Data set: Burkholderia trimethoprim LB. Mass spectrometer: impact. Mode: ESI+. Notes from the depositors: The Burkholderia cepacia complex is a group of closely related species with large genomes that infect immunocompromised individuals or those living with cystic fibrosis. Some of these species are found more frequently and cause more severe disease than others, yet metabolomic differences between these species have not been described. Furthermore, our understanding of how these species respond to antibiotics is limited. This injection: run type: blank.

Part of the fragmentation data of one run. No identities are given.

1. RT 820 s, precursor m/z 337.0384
strong (above 30% of base peak): m/z 131.0012	151.0076	244.9942	263.0045
medium (10-30%): m/z 149.0120	169.0184
weak (below 10%): m/z 98.9756	112.9910	132.0049	167.0224	223.0479	246.0000	264.0101	337.0424

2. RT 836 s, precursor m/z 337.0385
strong (above 30% of base peak): m/z 131.0011	149.0116	151.0074	244.9941	263.0046
medium (10-30%): m/z 169.0177
weak (below 10%): m/z 82.9806	98.9753	100.9906	112.9907	132.0038	152.0104	167.0222	223.0489	245.9990	337.0411

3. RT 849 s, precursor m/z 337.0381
strong (above 30% of base peak): m/z 131.0011	149.0117	151.0074	244.9942
medium (10-30%): m/z 169.0179	263.0042
weak (below 10%): m/z 98.9748	112.9913	132.0050	167.0218	223.0483	245.9985	281.0168	337.0404

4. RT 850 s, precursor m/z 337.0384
strong (above 30% of base peak): m/z 131.0009	151.0070	244.9941	263.0048
medium (10-30%): m/z 149.0117	169.0178
weak (below 10%): m/z 86.9737	98.9749	112.9906	132.0046	167.0222	223.0470	245.9971	281.0136	337.0419

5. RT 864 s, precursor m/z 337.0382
strong (above 30% of base peak): m/z 131.0009	151.0076	244.9938
medium (10-30%): m/z 149.0113	169.0178	263.0049
weak (below 10%): m/z 98.9760	112.9904	132.0048	152.0106	223.0485	245.9976	337.0422

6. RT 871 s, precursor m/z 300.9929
strong (above 30% of base peak): m/z 145.9765	163.9869	164.9844	165.9829	166.9823
medium (10-30%): m/z 115.9657	146.9738	148.9743	177.9666	178.9637
weak (below 10%): m/z 71.9397	90.9689	97.9553	102.9483	116.9623	118.9632	127.9654	128.9632	131.0017	149.9451	168.9805	173.9819	174.9802	176.9795	183.9928	259.9695	260.9665	262.9663

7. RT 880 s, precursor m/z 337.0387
strong (above 30% of base peak): m/z 131.0012	151.0075	244.9942
medium (10-30%): m/z 149.0118	169.0173	263.0046
weak (below 10%): m/z 112.9908	132.0042	167.0224	223.0482	245.9973

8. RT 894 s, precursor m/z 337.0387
strong (above 30% of base peak): m/z 131.0011	151.0077	244.9934
medium (10-30%): m/z 149.0119	169.0180	263.0049
weak (below 10%): m/z 98.9758	112.9901	132.0051	152.0106	223.0476

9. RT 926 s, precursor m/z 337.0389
strong (above 30% of base peak): m/z 131.0011	151.0071	244.9936
medium (10-30%): m/z 149.0114	169.0179	263.0051
weak (below 10%): m/z 98.9757	112.9906	132.0047	167.0221	223.0484	337.0406

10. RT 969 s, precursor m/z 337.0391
strong (above 30% of base peak): m/z 131.0014	151.0079	244.9945
medium (10-30%): m/z 149.0123	263.0059
weak (below 10%): m/z 167.0221	169.0185

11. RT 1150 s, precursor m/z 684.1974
strong (above 30% of base peak): m/z 73.0466	147.0657	149.0446	207.0324	221.0840	225.0429	239.0948	266.9991	281.0507	285.0098	341.0181	355.0697	359.0286	429.0890	684.2024
medium (10-30%): m/z 222.0853	223.0639	299.0616	342.0178	343.0147	356.0707	360.0287	400.9842	430.0886	431.0877
weak (below 10%): m/z 148.0663	324.9854	361.0266

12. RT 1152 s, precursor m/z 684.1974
strong (above 30% of base peak): m/z 73.0465	147.0654	149.0449	207.0321	221.0842	225.0430	239.0951	266.9990	281.0513	285.0096	299.0621	341.0183	355.0694	359.0284	429.0884	684.2024
medium (10-30%): m/z 222.0849	223.0647	342.0182	343.0150	356.0707	360.0296	400.9862	430.0894	431.0865
weak (below 10%): m/z 167.0549	226.0434	361.0272

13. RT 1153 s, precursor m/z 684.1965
strong (above 30% of base peak): m/z 73.0465	147.0655	149.0443	207.0316	221.0839	225.0427	239.0944	266.9988	281.0504	285.0091	341.0175	355.0700	359.0281	429.0887	684.2009
medium (10-30%): m/z 222.0853	223.0638	299.0616	342.0186	343.0147	356.0694	360.0287	361.0275	400.9852	430.0893	431.0882
weak (below 10%): m/z 167.0552	208.0322

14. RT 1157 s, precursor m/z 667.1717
strong (above 30% of base peak): m/z 73.0464	147.0655	149.0451	221.0844	341.0181	355.0704	359.0298	429.0888	430.0897
medium (10-30%): m/z 207.0337	225.0434	239.0940	267.0003	281.0511	285.0096	299.0628	342.0182	356.0698	360.0312	431.0862
weak (below 10%): m/z 74.0474	121.0142	150.0454	167.0543	222.0863	295.1049	357.0686

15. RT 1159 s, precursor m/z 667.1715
strong (above 30% of base peak): m/z 73.0465	147.0653	149.0446	221.0850	341.0179	355.0701	359.0284	429.0884	430.0887
medium (10-30%): m/z 207.0323	225.0421	239.0952	266.9995	281.0512	285.0095	299.0627	342.0184	356.0714	360.0295	431.0866
weak (below 10%): m/z 74.0479	150.0445	167.0563	222.0859	240.0957	286.0096	295.1013	361.0276

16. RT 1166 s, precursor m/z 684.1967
strong (above 30% of base peak): m/z 73.0464	147.0651	149.0446	207.0321	221.0841	225.0425	239.0950	266.9989	281.0508	341.0178	355.0697	359.0284	429.0881	684.2014
medium (10-30%): m/z 167.0550	222.0851	223.0636	285.0094	299.0617	342.0186	343.0149	356.0703	360.0293	400.9849	430.0885	431.0880
weak (below 10%): m/z 267.9992	361.0259

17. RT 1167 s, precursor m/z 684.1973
strong (above 30% of base peak): m/z 73.0465	147.0652	149.0446	207.0320	221.0840	225.0428	239.0943	266.9990	281.0511	341.0179	355.0697	359.0282	429.0885	684.2022
medium (10-30%): m/z 222.0849	223.0636	285.0096	299.0612	342.0182	343.0151	356.0710	360.0292	361.0273	400.9837	430.0887
weak (below 10%): m/z 208.0326	324.9868	431.0869

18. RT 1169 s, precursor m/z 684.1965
strong (above 30% of base peak): m/z 73.0465	147.0653	149.0448	207.0321	221.0843	225.0431	239.0952	266.9990	281.0511	341.0180	355.0697	359.0289	429.0889	684.2023
medium (10-30%): m/z 222.0860	223.0645	285.0097	299.0620	342.0180	343.0154	356.0706	360.0292	361.0264	400.9854	430.0894	431.0873
weak (below 10%): m/z 282.0525	324.9869

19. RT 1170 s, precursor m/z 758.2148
strong (above 30% of base peak): m/z 73.0466	147.0658	149.0451	207.0322	221.0847	281.0517	299.0624	341.0188	359.0294
medium (10-30%): m/z 222.0860	225.0433	239.0951	266.9996	282.0523	285.0097	300.0638	326.9658	342.0192	344.9777	355.0710	360.0299	415.0379	758.2228
weak (below 10%): m/z 148.0667	167.0559	283.0498	343.0158	356.0715

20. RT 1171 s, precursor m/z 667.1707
strong (above 30% of base peak): m/z 73.0467	147.0658	149.0450	221.0848	225.0435	341.0191	355.0707	359.0300	429.0894	430.0901
medium (10-30%): m/z 207.0323	239.0946	266.9990	281.0504	285.0096	299.0621	342.0184	356.0709	360.0297	431.0875
weak (below 10%): m/z 167.0553	222.0851	223.0630	295.1055	324.9878	343.0150	361.0275	400.9865

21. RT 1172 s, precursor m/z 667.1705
strong (above 30% of base peak): m/z 73.0466	147.0652	149.0449	221.0848	225.0426	341.0179	355.0700	359.0281	429.0882	430.0893
medium (10-30%): m/z 207.0323	222.0848	239.0944	266.9988	281.0512	285.0093	299.0612	342.0191	356.0702	360.0297	431.0867
weak (below 10%): m/z 74.0478	167.0558	295.1028	324.9872	343.0139	357.0681	361.0258

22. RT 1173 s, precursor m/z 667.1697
strong (above 30% of base peak): m/z 73.0465	147.0655	149.0448	221.0847	225.0435	341.0187	355.0707	359.0293	429.0890	430.0901
medium (10-30%): m/z 207.0323	239.0947	266.9998	281.0517	285.0096	299.0617	342.0195	356.0693	360.0295	431.0880
weak (below 10%): m/z 148.0669	167.0555	222.0861	295.1035	324.9873	343.0149	357.0670	361.0276

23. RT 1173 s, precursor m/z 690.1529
strong (above 30% of base peak): m/z 73.0465	688.2017	690.1587
medium (10-30%): m/z 147.0654	149.0439	209.0303	221.0844	222.0836	223.0814	225.0434	227.0408	283.0500	343.0170	357.0656	361.0267	431.0863	432.0880	687.2073
weak (below 10%): m/z 75.0435	148.0663	207.0332	287.0076	344.0163

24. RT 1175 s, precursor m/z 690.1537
strong (above 30% of base peak): m/z 73.0467	688.1988	690.1592
medium (10-30%): m/z 75.0444	147.0658	149.0455	207.0327	221.0847	222.0843	225.0423	227.0408	342.0182	343.0167	344.0147	345.0105	357.0687	361.0290	362.0275	363.0241	431.0883	432.0842
weak (below 10%): m/z 148.0656	150.0460	226.0426	266.9987	268.9957	287.0079	433.0882

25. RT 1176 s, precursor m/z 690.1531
strong (above 30% of base peak): m/z 73.0464	688.1998	690.1571
medium (10-30%): m/z 74.0468	147.0649	149.0445	151.0419	221.0836	223.0831	225.0426	343.0154	344.0152	357.0672	361.0259	431.0881	432.0856	687.2048
weak (below 10%): m/z 75.0436	207.0320	209.0297	222.0860	239.0946	240.0944	283.0479	342.0188	359.0296	362.0247	433.0846

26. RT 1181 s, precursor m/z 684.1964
strong (above 30% of base peak): m/z 73.0464	147.0653	149.0444	207.0317	221.0840	225.0427	239.0945	266.9987	281.0509	341.0174	355.0699	359.0285	429.0883	684.2020
medium (10-30%): m/z 222.0845	223.0638	285.0096	299.0616	342.0179	343.0155	356.0708	360.0285	361.0265	400.9844	430.0890	431.0867
weak (below 10%): m/z 167.0552	324.9857

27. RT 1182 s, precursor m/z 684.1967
strong (above 30% of base peak): m/z 73.0464	147.0651	149.0443	207.0316	221.0838	225.0428	239.0941	266.9987	281.0504	341.0170	355.0693	359.0277	429.0880	684.2004
medium (10-30%): m/z 222.0847	223.0632	285.0094	299.0614	342.0180	343.0149	356.0701	360.0289	361.0261	400.9850	430.0889	431.0857
weak (below 10%): m/z 148.0656	282.0515

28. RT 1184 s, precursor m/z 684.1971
strong (above 30% of base peak): m/z 73.0464	147.0650	149.0445	207.0318	221.0840	225.0426	239.0947	266.9989	281.0510	341.0176	355.0693	359.0280	429.0877	684.2004
medium (10-30%): m/z 222.0855	223.0638	282.0514	285.0096	299.0615	342.0177	343.0153	356.0705	360.0280	361.0266	400.9844	430.0888	431.0869
weak (below 10%): m/z 167.0551

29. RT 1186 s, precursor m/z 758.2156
strong (above 30% of base peak): m/z 73.0465	147.0652	149.0445	221.0839	225.0428	239.0951	281.0511	299.0621	341.0172	359.0283	758.2215
medium (10-30%): m/z 148.0673	167.0550	207.0324	222.0852	266.9987	282.0528	285.0106	300.0620	301.0595	326.9670	342.0185	344.9761	355.0695	360.0297	415.0359	429.0880	503.1077

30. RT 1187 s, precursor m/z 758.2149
strong (above 30% of base peak): m/z 73.0463	147.0652	149.0443	221.0838	225.0421	239.0948	281.0507	299.0612	341.0174	359.0277	758.2205
medium (10-30%): m/z 167.0554	207.0327	222.0846	266.9978	282.0524	285.0097	300.0636	326.9666	342.0187	344.9766	355.0688	360.0286	415.0364	429.0891	503.1066
weak (below 10%): m/z 150.0456	356.0701
